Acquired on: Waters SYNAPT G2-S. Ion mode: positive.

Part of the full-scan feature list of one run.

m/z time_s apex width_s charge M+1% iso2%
140.0694 523 2.3e3 21 - - -
412.2464 523 1.6e3 42 - - -
199.1081 523 1.6e3 38 - - -
308.2177 528 5.3e3 42 - - -
430.1549 528 3.1e3 21 - - -
562.3243 528 2.9e3 16 - - -
328.2232 528 2.6e3 16 - - -
272.1065 528 2.4e3 38 - - -
147.1136 528 2.2e3 26 - - -
224.1280 528 1.6e3 59 - - -
243.1704 528 1.5e3 66 - - -
187.1447 528 1.4e3 55 - - -
258.2790 528 1.3e3 66 - - -
240.0535 532 6.2e3 26 - - -
130.0503 532 5.5e3 21 - - -
228.1169 532 4.8e3 35 - - -
255.2181 532 3.5e3 30 - - -
505.7743 532 2.9e3 16 2 77 -
217.1188 532 2.7e3 38 - - -
567.3856 532 2.5e3 25 - - -
125.0715 532 1.4e3 35 - - -
155.1184 532 1.2e3 25 - - -
155.0818 536 3.3e3 38 - - -
808.3445 536 2.7e3 25 - - -
123.0919 536 1.9e3 26 - - -
282.0662 540 5.3e3 22 - - -
171.0225 540 5.0e3 14 - - -
376.0867 540 4.3e3 21 - - -
100.0222 540 4.3e3 14 - - -
370.1003 540 3.9e3 26 - - -
369.1887 540 3.5e3 14 - - -
376.9774 540 2.7e3 17 - - -
113.1079 540 2.1e3 22 - - -
255.0915 544 4.0e3 26 - - -
182.0924 544 3.3e3 30 - - -
158.0815 544 2.3e3 38 - - -
233.1496 544 2.3e3 26 - - -
762.2109 544 1.5e3 21 - - -
220.1063 544 1.4e3 17 - - -
171.1496 544 8.1e2 25 - - -
288.2024 549 5.0e3 22 - - -
731.3978 549 3.2e3 22 3 114 -
239.1139 549 3.1e3 55 - - -
225.1237 549 2.5e3 21 - - -
230.2482 549 1.7e3 63 - - -
663.4515 549 1.4e3 33 - - -
341.0174 549 9.9e2 26 - - -
685.2028 553 5.3e3 59 - - -
208.1696 553 5.1e3 37 - - -
686.2002 553 3.9e3 55 1 45 -
369.2485 553 3.1e3 47 - - -
201.1185 553 3.1e3 26 - - -
213.1233 553 2.9e3 25 - - -
227.1338 553 2.7e3 51 - - -
169.1340 553 2.4e3 25 - - -
235.1196 553 2.1e3 17 - - -
194.1540 553 1.7e3 30 - - -
226.1804 553 1.7e3 30 - - -
209.1542 553 1.6e3 17 - - -
102.0555 553 1.4e3 30 - - -
158.1182 553 1.4e3 25 - - -
348.0710 553 1.3e3 25 - - -
348.3256 553 8.6e2 38 - - -
112.1130 558 3.7e3 12 - - -
492.2586 558 2.0e3 21 - - -
281.0509 558 1.8e3 37 - - -
458.4711 558 1.4e3 130 - - -
541.2618 558 7.8e2 30 - - -
100.0397 561 6.8e3 12 - - -
307.0437 561 5.9e3 25 - - -
348.0886 561 4.5e3 17 - - -
610.1825 561 2.9e3 68 - - -
195.9944 561 2.8e3 16 - - -
208.0282 561 2.0e3 26 - - -
420.1339 561 1.9e3 30 - - -
346.3100 561 8.6e2 42 - - -
381.2508 565 3.3e3 29 - - -
365.1573 565 1.6e3 25 - - -
156.0424 570 4.5e3 29 - - -
779.1498 570 3.0e3 17 1 63 68
108.0120 570 2.1e3 30 - - -
409.1829 570 1.6e3 17 - - -
701.4080 570 1.2e3 21 - - -
321.1312 570 1.2e3 16 - - -
395.2047 574 5.3e3 26 - - -
267.1108 574 1.7e3 43 - - -
352.0830 574 1.3e3 21 - - -
453.2081 574 8.2e2 21 - - -
372.7516 579 4.9e3 33 - - -
569.7829 579 4.3e3 21 - - -
431.8670 579 4.2e3 14 - - -
189.9073 579 3.2e3 14 - - -
222.8237 579 2.0e3 29 - - -
844.5286 579 1.7e3 38 - - -
822.7046 582 2.5e3 16 - - -
815.5847 582 1.4e3 16 - - -
459.8968 587 6.3e3 21 - - -
637.7429 587 5.4e3 16 - - -
539.7669 587 5.3e3 16 - - -
735.7187 587 5.2e3 12 - - -
777.6495 587 3.7e3 16 - - -
765.7434 587 2.3e3 16 - - -
679.6752 587 1.5e3 16 - - -
626.7475 591 6.4e3 12 - - -
722.7257 591 6.0e3 16 - - -
628.8255 591 5.8e3 16 - - -
664.6831 591 5.5e3 21 - - -
568.7049 591 5.2e3 26 - - -
648.6521 591 5.2e3 26 1 25 79
192.9070 591 4.9e3 16 - - -
528.7694 591 4.8e3 12 - - -
488.8358 591 4.4e3 16 - - -
724.7245 591 4.3e3 16 - - -
825.6366 591 4.0e3 12 - - -
430.7926 591 3.9e3 17 - - -
666.6819 591 3.8e3 26 - - -
529.8463 591 3.6e3 21 - - -
470.7282 591 3.4e3 34 - - -
292.8820 591 3.2e3 12 - - -
802.5928 591 2.8e3 26 - - -
612.7120 591 2.3e3 21 - - -
750.6259 591 2.2e3 26 - - -
824.6335 591 2.2e3 21 - - -
847.5952 591 1.9e3 21 - - -
514.7351 591 1.2e3 26 - - -
550.6752 595 6.4e3 29 - - -
552.6739 595 3.9e3 29 - - -
786.5625 595 3.6e3 38 - - -
704.6184 595 3.5e3 29 - - -
788.5613 595 3.1e3 26 - - -
688.5912 595 2.7e3 34 - - -
246.0045 595 2.7e3 24 - - -
804.5925 595 2.5e3 26 - - -
416.7602 595 1.6e3 26 - - -
782.1478 595 1.6e3 43 - - -
842.5262 595 1.6e3 21 - - -
570.7045 595 1.6e3 26 - - -
318.7840 595 1.4e3 26 - - -
508.6647 599 5.9e3 33 - - -
272.9770 599 5.3e3 17 - - -
705.1346 599 1.5e3 29 - - -
387.9707 603 6.1e3 12 - - -
312.0592 603 4.9e3 12 - - -
409.1821 603 1.2e3 21 - - -
453.2098 603 1.1e3 54 - - -
348.3249 603 9.0e2 17 - - -
826.1294 608 1.6e3 38 - - -
365.1573 608 1.5e3 71 - - -
534.2955 608 1.3e3 24 - - -
395.1669 608 1.1e3 17 - - -
483.2197 608 1.1e3 47 - - -
277.1048 608 1.0e3 24 - - -
120.1023 608 1.0e3 63 - - -
381.0792 612 5.4e3 26 - - -
183.0878 612 4.8e3 12 - - -
124.0874 617 6.8e3 38 - - -
178.1077 617 6.7e3 26 - - -
170.0928 617 4.9e3 42 - - -
439.1929 617 1.0e3 21 - - -
357.2493 620 6.0e3 47 1 22 -
236.1488 620 5.0e3 25 - - -
241.1548 620 4.9e3 38 - - -
192.1233 620 3.2e3 25 - - -
307.0435 620 2.8e3 29 - - -
208.1182 620 2.1e3 30 - - -
239.1137 620 2.0e3 106 - - -
308.2181 620 1.8e3 47 - - -
248.1490 620 1.6e3 33 - - -
701.4065 620 1.0e3 38 - - -
283.1227 624 4.0e3 16 - - -
224.0614 624 2.1e3 38 - - -
735.8095 624 1.2e3 21 - - -
109.0763 624 8.1e2 29 - - -
170.0818 629 4.2e3 17 - - -
147.0769 629 3.2e3 17 - - -
688.2001 629 1.0e3 26 - - -
225.0870 632 6.5e3 17 - - -
413.0883 632 5.4e3 17 - - -
208.0605 632 4.4e3 17 - - -
583.1721 632 2.8e3 17 - - -
247.1287 632 2.4e3 21 - - -
825.2445 632 2.0e3 21 - - -
187.1090 632 1.3e3 73 - - -
610.1822 637 2.7e3 187 - - -
164.9888 637 2.2e3 30 - - -
275.1238 637 1.5e3 33 - - -
502.2053 637 1.2e3 21 - - -
421.1211 637 1.2e3 26 - - -
270.0638 641 6.0e3 14 - - -
296.1547 641 2.1e3 45 - - -
247.1652 641 1.8e3 21 - - -
367.0638 641 1.4e3 30 - - -
219.1342 641 1.4e3 30 - - -
834.2371 646 5.6e3 59 1 50 30
685.2016 646 4.7e3 80 - - -
452.1868 646 3.8e3 12 - - -
208.1697 646 3.5e3 63 - - -
429.2441 646 1.4e3 21 - - -
824.4385 650 5.8e3 16 - - -
824.6378 650 5.7e3 12 - - -
687.1975 650 2.4e3 55 - - -
825.0317 650 2.1e3 38 - - -
687.3644 650 1.3e3 21 - - -
687.2097 650 1.3e3 30 - - -
762.3868 650 1.2e3 30 - - -
162.0764 653 6.7e3 21 - - -
542.0665 653 5.5e3 21 - - -
116.0710 653 4.3e3 21 - - -
204.0867 653 3.0e3 16 - - -
761.2143 653 2.5e3 30 1 62 -
362.0836 653 1.9e3 26 - - -
428.0356 658 6.1e3 25 - - -
324.1281 658 5.0e3 17 - - -
240.2321 658 4.3e3 51 - - -
153.0664 658 4.2e3 17 - - -
102.0552 658 4.2e3 26 - - -
148.0607 658 3.1e3 26 - - -
185.0939 658 2.9e3 17 - - -
238.0713 658 2.4e3 21 - - -
126.0553 658 2.0e3 26 - - -
268.2634 658 1.7e3 59 - - -
281.0507 658 1.2e3 76 - - -
684.2013 662 6.7e3 84 - - -
833.2385 662 5.7e3 59 - - -
310.1756 662 4.5e3 30 - - -
367.1970 662 2.8e3 17 - - -
213.1238 662 2.8e3 64 - - -
123.0557 662 1.8e3 30 - - -
612.1827 662 1.3e3 64 - - -
361.3658 662 1.2e3 76 - - -
432.1692 662 1.2e3 26 - - -
297.1444 662 1.2e3 26 - - -
102.0919 667 5.6e3 21 - - -
686.1995 667 3.6e3 85 - - -
263.1236 667 1.9e3 26 - - -
298.1867 667 1.7e3 71 - - -
630.3274 667 1.3e3 26 - - -
300.2026 676 2.2e3 63 - - -
252.0778 679 3.2e3 33 - - -
414.0148 683 3.1e3 30 - - -
178.0589 683 1.9e3 30 - - -
699.7743 688 6.4e3 14 - - -
780.7675 688 4.9e3 17 - - -
606.2946 688 4.9e3 17 - - -
804.7306 688 4.2e3 17 - - -
613.7769 688 3.7e3 17 - - -
354.8953 692 1.6e3 17 - - -
401.2135 697 5.5e3 17 - - -
221.0183 697 1.9e3 26 - - -
305.0848 700 2.8e3 22 - - -
264.0894 700 2.0e3 34 - - -
217.1046 700 1.9e3 33 - - -
156.0770 705 2.8e3 65 - - -
278.1425 713 6.6e3 18 - - -
180.9042 713 5.7e3 21 - - -
177.1236 713 3.9e3 25 - - -
258.1098 713 3.8e3 18 - - -
240.2322 713 3.5e3 60 - - -
261.1444 713 3.2e3 51 - - -
126.0553 718 5.4e3 26 - - -
158.9510 718 2.8e3 26 - - -
186.1061 722 5.5e3 30 - - -
333.0858 722 3.4e3 39 - - -
793.3569 722 1.5e3 47 - - -
788.3735 722 1.5e3 25 - - -
246.0796 727 6.0e3 34 - - -
102.0918 727 1.7e3 47 - - -
611.1826 727 1.5e3 56 - - -
760.2184 730 4.3e3 135 - - -
748.1222 730 3.8e3 21 - - -
836.3991 730 2.6e3 39 - - -
846.4110 730 2.5e3 34 - - -
330.0730 730 2.2e3 39 - - -
840.3932 735 3.7e3 30 - - -
841.3982 735 3.4e3 35 - - -
836.4109 735 3.2e3 39 - - -
687.1967 735 2.1e3 51 - - -
845.4261 735 1.7e3 25 - - -
796.3770 735 1.5e3 30 - - -
821.4027 739 2.1e3 44 - - -
208.1700 739 2.0e3 89 - - -
832.2361 743 5.5e3 81 - - -
374.2132 743 4.2e3 39 - - -
116.0710 743 3.1e3 35 - - -
830.4088 743 3.0e3 34 - - -
835.2375 743 2.6e3 42 - - -
806.3937 743 2.2e3 21 - - -
845.3948 743 2.0e3 47 - - -
847.8995 748 5.5e3 34 2 68 -
759.2201 748 5.5e3 86 - - -
321.1652 748 4.5e3 17 - - -
272.1714 748 4.5e3 39 - - -
129.1026 748 2.6e3 26 - - -
230.0957 751 6.8e3 17 - - -
590.1190 756 3.3e3 21 - - -
833.2245 760 6.2e3 37 - - -
606.0921 760 3.2e3 21 - - -
839.4063 760 2.6e3 72 - - -
397.2545 760 2.3e3 39 - - -
838.4097 760 2.1e3 30 - - -
826.4237 760 1.8e3 33 - - -
246.1813 765 6.3e3 16 - - -
831.4406 765 3.3e3 35 - - -
849.4000 765 2.3e3 39 - - -
840.4262 765 2.2e3 26 - - -
814.4019 765 2.0e3 30 - - -
837.4164 765 1.7e3 30 2 123 -
832.3085 765 1.6e3 26 - - -
835.2364 769 2.6e3 46 - - -
509.0036 769 1.8e3 25 - - -
836.3832 769 1.5e3 35 - - -
808.3991 769 1.4e3 26 - - -
829.3913 773 3.4e3 72 - - -
824.3919 773 3.2e3 25 - - -
848.4442 773 3.1e3 21 - - -
828.4486 773 3.0e3 35 - - -
830.2790 773 2.6e3 46 - - -
830.4360 773 2.6e3 38 - - -
849.6888 773 2.5e3 35 - - -
848.1691 773 2.3e3 38 - - -
827.9270 773 2.3e3 42 - - -
848.7465 773 2.1e3 68 - - -
796.3774 773 1.8e3 25 - - -
838.1706 773 1.7e3 26 - - -
832.4250 778 3.0e3 51 1 50 -
848.1956 778 2.2e3 21 - - -
831.3913 778 2.0e3 43 - - -
839.4211 778 1.6e3 47 - - -
431.2344 781 4.8e3 26 - - -
788.2381 781 3.6e3 30 - - -
812.3810 781 3.0e3 51 1 62 -
162.9558 790 6.2e3 17 - - -
295.1494 798 3.9e3 16 - - -
259.1286 798 2.4e3 54 - - -
846.5545 802 3.5e3 30 - - -
206.1516 802 3.0e3 42 - - -
847.7358 802 2.9e3 30 - - -
845.8487 816 5.1e3 59 - - -
846.1639 816 4.6e3 38 - - -
847.9467 816 3.6e3 42 - - -
841.4125 820 5.4e3 54 - - -
796.3804 820 5.1e3 35 - - -
615.3477 820 4.4e3 63 - - -
832.2442 820 4.1e3 59 - - -
835.3959 820 3.9e3 30 - - -
835.1476 820 3.3e3 59 - - -
813.3864 820 3.0e3 22 - - -
827.9044 824 5.6e3 37 - - -
783.2872 824 5.6e3 35 - - -
842.8520 824 4.9e3 30 3 92 -
806.1964 824 4.4e3 21 - - -
807.1392 824 4.1e3 56 - - -
844.0937 824 4.1e3 42 - - -
802.3848 824 3.7e3 42 3 113 -
827.7555 824 3.0e3 43 2 153 -
756.1293 828 6.0e3 21 - - -
765.4600 828 5.9e3 64 - - -
770.5051 828 5.4e3 51 - - -
848.7941 828 5.0e3 33 - - -
826.8993 828 4.8e3 26 - - -
805.8074 828 4.3e3 17 - - -
773.3799 828 4.3e3 25 - - -
844.0504 828 3.9e3 63 - - -
845.7513 828 3.6e3 82 - - -
803.1039 828 3.2e3 35 3 139 -
833.1548 832 6.0e3 16 - - -
841.8984 832 5.9e3 38 - - -
841.8056 832 5.2e3 30 2 93 -
839.7566 832 4.7e3 26 - - -
838.4040 832 4.1e3 52 - - -
840.1532 832 3.7e3 33 - - -
843.5112 832 3.0e3 38 - - -
765.1404 837 6.5e3 30 - - -
763.0022 837 6.2e3 51 - - -
767.1328 837 6.1e3 33 - - -
767.0044 837 5.9e3 42 - - -
841.2537 837 5.9e3 17 1 71 86
800.3846 837 5.6e3 51 - - -
803.9451 837 5.6e3 21 - - -
832.1483 837 5.5e3 21 - - -
806.0030 837 5.5e3 56 - - -
801.4319 837 5.0e3 38 - - -
755.9998 837 4.9e3 33 - - -
809.0438 841 5.4e3 30 - - -
809.0894 841 5.3e3 30 - - -
770.4697 841 5.0e3 47 - - -
770.3859 841 4.9e3 73 - - -
810.0492 841 4.5e3 38 - - -
810.3990 841 4.1e3 42 2 78 -
771.4248 841 4.0e3 30 - - -
811.1885 846 3.7e3 26 - - -
847.9266 846 2.7e3 35 - - -
810.7514 849 4.8e3 30 - - -
771.3321 849 4.3e3 63 - - -
810.9907 849 3.2e3 38 - - -
836.6581 849 3.0e3 35 - - -
762.3925 849 3.0e3 47 - - -
811.5905 849 2.8e3 35 - - -
845.4140 849 2.8e3 25 - - -
770.1752 849 2.7e3 35 - - -
